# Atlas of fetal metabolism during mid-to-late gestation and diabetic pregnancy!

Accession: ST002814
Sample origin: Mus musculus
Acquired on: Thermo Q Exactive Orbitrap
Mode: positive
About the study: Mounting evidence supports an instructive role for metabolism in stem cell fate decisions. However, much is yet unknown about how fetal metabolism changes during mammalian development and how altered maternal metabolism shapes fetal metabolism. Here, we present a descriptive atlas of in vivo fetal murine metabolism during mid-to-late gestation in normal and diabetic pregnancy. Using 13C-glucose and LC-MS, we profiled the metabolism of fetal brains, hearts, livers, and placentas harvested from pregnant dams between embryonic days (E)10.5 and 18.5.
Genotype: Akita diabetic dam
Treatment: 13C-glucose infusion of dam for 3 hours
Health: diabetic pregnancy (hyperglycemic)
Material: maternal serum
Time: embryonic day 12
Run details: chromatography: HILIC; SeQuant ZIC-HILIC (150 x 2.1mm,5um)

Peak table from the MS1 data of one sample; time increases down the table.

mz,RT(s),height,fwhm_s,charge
110.0713,518,2.6e4,32,-
181.0895,518,2.1e4,29,-
251.0687,518,1.8e4,26,-
377.1443,521,2.8e5,20,-
471.0048,521,2.8e5,55,1
315.1570,521,1.1e5,33,-
371.1856,521,8.9e4,29,-
323.1801,521,7.0e4,16,-
250.0500,521,5.8e4,23,-
376.1417,521,5.5e4,16,-
393.1182,521,5.4e4,13,-
329.2001,521,4.1e4,13,-
124.0967,521,2.6e4,78,-
393.0553,521,1.8e4,29,-
309.1646,524,3.4e5,17,1
400.1435,524,3.3e5,16,1
234.0764,524,3.1e5,26,-
315.1845,524,1.7e5,17,-
231.0605,524,1.0e5,16,-
329.0943,524,1.0e5,26,-
223.0916,524,9.7e4,26,-
285.0685,524,9.5e4,13,-
312.1746,524,5.8e4,16,-
207.1585,524,3.9e4,78,-
359.0297,524,3.6e4,13,-
329.0819,524,3.5e4,68,-
203.0521,524,3.3e4,39,-
492.9867,524,2.5e4,13,-
263.0865,528,3.1e5,23,1
164.0079,528,9.8e4,17,-
212.0110,528,6.5e4,55,-
262.1025,528,5.1e4,16,-
248.0870,528,3.4e4,13,-
276.1546,531,1.3e5,20,-
229.1120,531,4.6e4,20,-
224.0952,531,3.3e4,16,-
429.0201,534,1.1e5,45,-
188.1278,534,2.7e4,39,-
293.2249,538,1.8e5,16,-
223.0740,538,1.5e5,20,-
350.1542,538,7.9e4,20,-
526.9967,538,7.4e4,32,-
777.4614,538,4.4e4,27,-
338.8999,538,4.3e4,32,-
433.8854,541,3.2e5,16,-
438.8406,541,2.3e5,20,-
293.0375,541,2.1e5,32,-
336.8925,541,1.4e5,26,-
196.9605,541,1.4e5,16,-
353.9191,541,1.3e5,26,-
531.8618,541,1.1e5,16,-
176.9610,541,1.0e5,42,-
514.8353,541,9.3e4,13,-
98.9844,541,8.5e4,13,-
218.9422,541,7.8e4,20,-
400.8993,541,7.1e4,16,-
120.9660,541,6.7e4,16,-
654.7673,541,5.5e4,20,-
414.8953,541,5.0e4,16,-
629.8383,541,4.7e4,13,-
756.0069,541,4.3e4,23,-
193.9875,541,3.9e4,39,-
132.0615,541,2.5e4,23,-
414.8824,544,1.5e5,23,-
403.0825,544,5.9e4,13,-
294.1135,544,4.7e4,23,-
178.0163,544,3.8e4,13,-
90.0916,544,3.1e4,46,-
199.0999,544,3.1e4,16,-
114.0549,544,2.4e4,16,-
932.8807,544,2.1e4,23,-
293.1656,547,9.9e4,16,-
293.0550,547,4.4e4,23,-
530.0342,547,3.7e4,39,-
756.2895,547,3.4e4,19,-
628.0103,547,3.3e4,26,-
256.9270,551,1.3e5,32,-
365.1540,551,9.9e4,19,-
358.8749,551,8.7e4,32,-
608.9955,551,5.4e4,29,-
237.1074,551,3.9e4,13,-
209.0764,551,3.8e4,13,-
391.2826,551,3.8e4,78,-
88.0388,551,3.0e4,26,-
436.8773,551,3.0e4,26,-
280.0477,551,2.6e4,16,-
554.8149,551,2.1e4,19,-
511.0192,554,2.9e5,39,1
74.0969,554,1.1e5,26,-
278.9091,554,8.5e4,35,-
508.0009,554,6.5e4,19,-
230.0052,554,5.0e4,13,-
728.9535,554,4.5e4,35,-
219.1737,557,4.3e4,87,-
650.9521,557,3.7e4,19,-
131.1176,557,3.6e4,19,-
142.9477,560,9.7e4,26,-
240.9243,560,6.5e4,39,-
415.0304,560,4.4e4,39,-
198.9428,560,4.2e4,19,-
349.0061,560,3.8e4,16,-
105.0740,560,2.5e4,19,-
212.1163,560,2.5e4,19,-
478.8329,560,2.5e4,13,-
212.0808,560,2.4e4,13,-
250.0501,560,2.2e4,19,-
296.1520,563,6.3e4,19,-
727.1013,563,3.7e4,16,-
533.0012,563,3.6e4,16,-
387.1493,563,2.8e4,13,-
456.9711,563,2.8e4,13,-
315.1843,566,2.1e5,16,-
295.1487,566,1.8e5,19,-
340.1806,566,1.5e5,16,-
310.1680,566,1.4e5,16,-
311.1710,566,9.9e4,19,-
435.0243,566,9.9e4,16,-
434.9897,566,9.3e4,25,-
301.1687,566,8.7e4,19,-
312.1742,566,7.4e4,16,-
342.1873,566,5.3e4,13,-
297.1551,566,4.3e4,22,-
298.1585,566,3.8e4,13,-
317.0705,566,3.3e4,22,-
432.0577,566,3.1e4,39,-
315.2276,570,6.4e4,16,-
205.1177,570,6.4e4,13,-
315.1564,570,6.0e4,16,-
527.9548,570,3.0e4,45,-
317.0834,573,2.1e5,16,-
265.1109,573,8.4e4,13,-
104.0787,573,6.2e4,13,-
354.0395,576,2.6e5,15,-
607.1549,576,2.3e5,21,-
104.0956,576,9.3e4,16,-
104.1353,576,5.3e4,16,-
212.0895,579,1.9e5,18,-
88.0364,579,1.3e5,24,-
132.0586,582,3.0e5,12,-
629.1038,582,2.3e5,15,-
346.0086,582,1.8e5,37,-
160.0524,582,1.3e5,25,-
429.9788,585,3.8e5,21,-
146.0433,585,3.6e5,21,-
73.5243,585,2.8e5,25,-
114.0547,585,2.2e5,18,-
921.1905,585,1.6e5,21,-
102.0506,585,1.3e5,25,-
447.9880,585,1.2e5,28,-
86.0591,588,1.7e5,21,-
101.0461,588,1.4e5,18,-
86.0582,588,9.0e4,25,-
877.2751,591,3.5e5,25,-
102.0526,591,2.4e5,34,-
114.0548,591,2.2e5,12,-
724.0715,591,1.5e5,22,-
73.3992,591,8.9e4,15,-
294.1675,594,2.1e5,28,-
350.0142,594,1.5e5,41,-
915.2233,594,1.4e5,37,-
136.0212,597,5.8e4,287,-
504.1840,604,3.3e5,44,-
214.0985,604,5.7e4,39,-
212.0839,604,5.6e4,36,-
163.0531,604,5.0e4,46,-
204.1474,604,3.4e4,13,-
607.1700,607,2.4e5,16,-
629.1503,607,1.6e5,10,-
256.1644,607,7.4e4,59,-
212.0597,607,5.6e4,10,-
212.0126,607,5.6e4,26,-
159.1124,607,5.2e4,405,-
400.2426,607,5.1e4,101,-
198.0967,607,4.0e4,56,-
217.1063,607,3.8e4,395,-
119.0895,607,3.8e4,59,-
330.1683,607,3.6e4,56,-
78.7689,607,3.4e4,16,-
393.0555,607,2.8e4,13,-
144.0651,607,2.7e4,63,-
205.0854,607,2.7e4,80,-
383.2160,607,2.4e4,59,-
315.0698,610,2.8e5,19,-
337.0604,610,1.7e5,10,-
315.1388,610,1.0e5,23,-
309.1647,610,6.8e4,19,-
526.1660,610,6.2e4,13,-
241.1537,610,4.2e4,56,-
240.1416,610,3.2e4,84,-
195.1223,610,2.4e4,395,-
155.1062,610,1.9e4,132,-
199.1688,610,1.6e4,60,-
613.1570,614,1.4e5,13,-
156.0764,614,1.2e5,26,-
142.9477,614,7.8e4,10,-
147.0760,614,5.0e4,49,-
194.0655,614,4.4e4,20,-
180.0861,614,3.6e4,116,-
212.1784,614,3.6e4,19,-
228.1952,614,2.1e4,70,-
160.0963,614,2.1e4,369,-
146.0808,614,1.7e4,379,-
122.0269,617,8.4e4,69,-
177.0388,617,2.9e4,16,-
394.1439,617,2.7e4,16,-
164.9200,617,2.5e4,13,-
206.0662,617,1.8e4,376,-
393.0008,617,1.4e4,33,-
291.0479,617,1.3e4,13,-
198.9429,620,5.7e4,33,-
435.0272,620,4.1e4,23,-
370.0964,620,2.8e4,16,-
554.9765,620,1.2e4,20,-
278.9089,620,7.6e3,26,-
142.9382,623,1.7e5,26,-
176.9610,623,9.2e4,33,-
429.0101,623,6.1e4,20,-
262.8871,623,5.7e4,23,-
183.9646,623,3.4e4,23,-
354.0249,623,2.1e4,26,-
293.1286,623,2.1e4,27,-
625.9121,623,1.8e4,17,-
315.9365,623,1.0e4,17,-
156.1015,623,1.0e4,53,-
192.1589,623,1.0e4,106,-
313.9363,623,9.6e3,17,-
230.9944,627,6.1e4,17,-
292.9589,627,6.0e4,30,-
235.9498,627,5.8e4,20,-
212.0622,627,4.3e4,23,-
153.9566,627,4.2e4,20,-
388.0451,627,3.1e4,33,-
331.0731,627,2.9e4,20,-
469.0331,627,2.6e4,17,-
487.9180,627,2.4e4,17,-
120.9565,627,2.0e4,17,-
256.9271,627,1.6e4,17,-
523.0840,627,1.5e4,13,-
293.0601,627,1.5e4,27,-
465.9462,627,1.2e4,13,-
191.0327,627,1.2e4,14,-
219.9836,627,1.2e4,13,-
259.9273,627,1.1e4,17,-
369.0230,627,1.0e4,20,-
401.2458,627,9.8e3,53,-
452.0065,627,9.4e3,43,-
473.9886,627,8.9e3,13,-
262.1428,627,7.7e3,33,-
248.0209,630,3.8e5,17,-
252.9762,630,3.1e5,20,-
137.9828,630,2.9e5,20,-
133.0275,630,2.7e5,17,-
257.9315,630,1.3e5,23,-
371.0185,630,9.8e4,36,1
367.9695,630,8.4e4,17,-
363.0140,630,6.3e4,17,-
293.1549,630,4.8e4,33,-
482.9632,630,4.6e4,17,-
193.9876,630,4.5e4,30,-
593.0009,630,4.0e4,13,-
158.9120,630,3.9e4,26,-
597.9566,630,3.9e4,13,-
372.9249,630,3.9e4,17,-
240.9049,630,3.9e4,20,-
250.0165,630,3.3e4,17,-
212.1755,630,3.3e4,27,-
254.9720,630,2.9e4,17,-
268.9497,630,2.5e4,17,-
273.9057,630,2.3e4,17,-
310.9812,630,2.3e4,17,-
212.0097,630,2.2e4,23,-
179.0092,630,2.2e4,17,-
602.9123,630,2.1e4,13,-
278.8609,630,2.0e4,23,-
306.0255,630,1.8e4,17,-
377.8798,630,1.1e4,17,-
447.0362,630,1.1e4,17,-
256.8791,630,8.3e3,17,-
192.0497,633,4.6e4,20,-
292.9685,633,4.1e4,17,-
254.9382,633,1.2e4,33,-
370.0219,633,8.7e3,14,-
228.1223,637,2.2e4,113,-
115.0746,637,7.7e3,40,-
334.9641,640,9.7e4,13,-
526.9889,640,3.0e4,13,-
205.1290,640,1.1e4,13,-
673.2266,640,9.4e3,30,-
181.0894,640,9.3e3,30,-
308.0899,643,7.9e4,53,-
398.9545,643,2.9e4,20,-
215.1010,643,2.9e4,20,-
393.9993,643,2.2e4,20,-
314.0528,643,2.1e4,16,-
212.1784,643,1.8e4,33,-
210.0495,643,1.7e4,13,-
269.9756,643,1.6e4,23,-
164.1277,643,1.6e4,27,-
176.0916,643,1.5e4,46,-
224.0756,643,1.4e4,16,-
210.0707,643,1.3e4,16,-
396.9657,643,1.3e4,20,-
315.0589,643,1.3e4,20,-
235.1683,643,1.2e4,106,-
193.1330,643,1.0e4,89,-
251.0688,643,1.0e4,20,-
254.1603,643,8.2e3,26,-
410.0298,643,8.0e3,76,-
342.1687,643,6.3e3,86,-
407.0416,647,3.8e5,16,1
193.0338,647,2.4e5,20,1
218.0255,647,2.4e5,20,1
147.0284,647,1.4e5,20,1
268.0653,647,1.1e5,16,1
213.0704,647,1.1e5,20,1
509.1706,647,7.9e4,20,1
256.0418,647,6.0e4,20,1
175.0232,647,5.9e4,20,1
266.9654,647,5.6e4,23,-
410.0514,647,4.7e4,13,1
139.0022,647,4.3e4,20,1
296.0965,647,3.4e4,16,-
175.1436,647,3.2e4,20,-
129.0180,647,3.1e4,20,-
212.0130,647,3.0e4,37,-
283.9920,647,2.8e4,23,-
531.1529,647,2.7e4,16,-
233.9993,647,2.2e4,16,-
288.9475,647,2.1e4,23,-
238.0913,647,2.1e4,20,-
292.9924,647,2.0e4,16,-
523.0696,647,1.9e4,16,-
426.1022,647,1.9e4,23,-
392.0101,647,1.8e4,20,-
363.1382,647,1.8e4,13,-
136.0423,647,1.7e4,53,-
157.0127,647,1.7e4,27,-
314.0331,647,1.5e4,20,-
351.1018,647,1.5e4,16,-
288.0371,647,1.3e4,13,-
315.0210,647,1.3e4,16,-
622.0048,647,1.2e4,16,-
196.0439,647,9.7e3,13,-
287.0020,647,9.3e3,20,-
235.0023,647,8.4e3,16,-
171.0883,647,8.1e3,86,-
330.0716,647,7.4e3,76,-
226.0967,647,6.6e3,47,-
91.0538,647,6.2e3,72,-
236.9973,650,2.0e5,40,1
429.0234,650,2.0e5,20,1
172.1156,650,6.4e4,132,-
214.9313,650,5.1e4,16,-
252.9709,650,4.5e4,30,1
215.0509,650,4.3e4,16,-
432.0333,650,2.9e4,20,1
444.9978,650,2.9e4,23,-
409.0180,650,2.7e4,16,-
643.0316,650,1.7e4,16,1
215.0016,650,1.7e4,16,-
446.0009,650,1.5e4,20,-
527.0002,650,1.4e4,13,-
314.9301,650,1.1e4,20,-
548.9827,650,1.1e4,17,-
212.1149,650,9.4e3,20,-
315.0635,650,8.9e3,23,-
145.0968,650,7.3e3,92,-
192.1670,650,7.2e3,76,-
213.1202,653,5.2e4,23,-
133.1366,653,4.0e4,30,-
116.0897,653,3.6e4,13,-
133.0907,653,2.7e4,20,-
136.1067,653,2.6e4,10,-
214.9784,653,1.7e4,10,-
451.0048,653,1.5e4,30,-
448.0840,653,1.3e4,34,-
151.6251,653,1.0e4,13,-
402.2248,653,8.8e3,13,-
136.0754,653,6.6e3,76,-
347.1046,656,7.9e4,17,1
133.1132,656,7.3e4,24,1
561.1128,656,1.7e4,17,-
133.0853,656,1.5e4,17,-
133.1060,656,1.0e4,17,-
344.1835,660,9.1e4,20,1
70.0657,660,2.3e4,24,-
425.1861,660,1.9e4,20,-
467.0640,660,1.8e4,17,-
357.2480,660,9.7e3,24,-
117.0927,660,8.8e3,13,-
155.0786,663,3.4e5,21,1
133.0557,663,8.3e4,27,1
265.1859,663,4.8e4,17,-
163.1072,663,4.7e4,27,-
177.0865,663,4.0e4,24,-
133.1021,663,3.8e4,21,-
171.0526,663,3.0e4,24,-
133.1010,663,2.9e4,21,-
275.0367,663,2.3e4,20,-
133.1037,663,2.3e4,21,-
